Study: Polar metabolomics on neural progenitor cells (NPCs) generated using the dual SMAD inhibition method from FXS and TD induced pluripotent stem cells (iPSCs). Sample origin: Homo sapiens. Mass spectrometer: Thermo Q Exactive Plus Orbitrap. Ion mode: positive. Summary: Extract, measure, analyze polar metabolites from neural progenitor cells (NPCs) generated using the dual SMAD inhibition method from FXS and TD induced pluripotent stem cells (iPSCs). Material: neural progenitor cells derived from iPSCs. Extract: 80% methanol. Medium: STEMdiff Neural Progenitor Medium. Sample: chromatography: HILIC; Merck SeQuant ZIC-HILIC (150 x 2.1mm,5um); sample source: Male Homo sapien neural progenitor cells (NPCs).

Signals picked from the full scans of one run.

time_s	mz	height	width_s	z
12	74.097	7.3e6	26	-
29	144.982	3.9e6	9	-
29	146.980	1.8e6	6	-
37	74.097	3.6e6	7	-
45	74.097	6.9e6	17	-
45	97.076	4.4e6	16	1
45	158.096	2.7e6	32	-
45	88.076	2.5e6	36	-
45	144.982	2.4e6	7	-
45	98.072	2.2e6	108	-
45	112.087	1.6e6	83	-
45	110.072	1.3e6	102	1
46	124.087	1.4e6	96	1
63	74.097	4.5e6	7	-
72	88.076	2.4e6	64	-
75	74.097	5.2e6	17	-
88	237.196	7.9e5	53	1
105	101.108	1.0e6	26	-
108	74.097	5.8e6	32	-
109	339.289	3.2e6	9	1
109	577.519	7.8e5	7	1
111	627.535	1.8e6	7	1
111	788.544	1.3e6	7	1
111	629.550	1.1e6	7	1
111	904.590	1.1e6	7	1
111	814.559	8.6e5	7	1
111	812.544	7.8e5	7	1
111	625.519	7.1e5	7	1
112	750.542	1.3e6	10	1
112	790.560	1.1e6	7	1
112	490.426	1.0e6	9	1
113	766.537	2.0e6	11	1
113	768.553	1.6e6	14	1
113	84.508	1.1e6	17	-
113	663.454	8.2e5	9	1
113	752.558	7.5e5	14	1
113	724.528	7.4e5	13	1
115	742.538	8.2e5	11	1
115	716.523	7.2e5	14	1
116	810.600	2.9e6	16	1
116	782.569	2.9e6	16	1
116	756.554	2.4e6	14	1
116	808.585	1.9e6	14	1
116	744.553	1.6e6	24	1
118	758.569	1.8e7	17	1
118	784.585	7.0e6	17	1
118	812.615	1.9e6	24	-
118	312.217	1.7e6	9	1
118	338.342	1.3e6	10	1
118	84.285	9.3e5	16	-
118	184.073	7.1e5	18	-
119	732.554	2.8e7	17	1
119	393.286	5.4e6	10	1
119	730.538	4.0e6	16	1
119	328.212	3.5e6	9	1
119	704.523	2.9e6	14	1
119	295.190	2.9e6	9	1
119	376.259	2.3e6	10	1
119	81.394	1.5e6	16	-
119	87.400	7.6e5	18	-
121	786.600	1.6e7	21	1
121	415.211	1.1e7	10	1
121	432.238	4.8e6	11	1
121	311.185	4.1e6	10	1
121	460.269	1.7e6	11	1
121	119.086	1.3e6	13	-
121	678.507	9.3e5	16	1
121	356.243	8.2e5	10	-
121	293.175	8.0e5	10	-
122	706.538	8.5e6	18	1
122	413.253	4.8e6	11	1
122	387.180	3.3e6	10	1
122	404.207	1.9e6	10	1
122	387.193	1.1e6	10	1
123	760.585	4.6e7	21	1
123	734.568	8.0e6	23	1
123	429.248	1.9e6	10	1
123	84.620	1.1e6	21	-
125	84.509	2.4e6	18	-
125	813.619	9.2e5	24	-
125	228.196	6.9e5	8	-
126	788.613	3.8e6	34	1
126	267.180	2.5e6	8	1
128	284.207	2.6e7	8	1
128	103.076	5.2e6	8	1
128	509.312	3.5e6	11	2
128	703.574	3.0e6	17	1
128	531.325	2.3e6	11	2
128	147.102	2.1e6	8	-
128	746.605	1.6e6	31	1
128	467.302	1.3e6	13	2
128	331.205	1.1e6	8	-
128	489.315	9.1e5	11	2
129	240.180	9.5e7	8	1
129	223.154	2.0e7	8	1
129	465.286	5.7e6	11	2
129	487.299	4.6e6	11	2
129	423.275	1.5e6	11	2
129	553.338	1.4e6	11	2
129	814.630	8.8e5	34	1
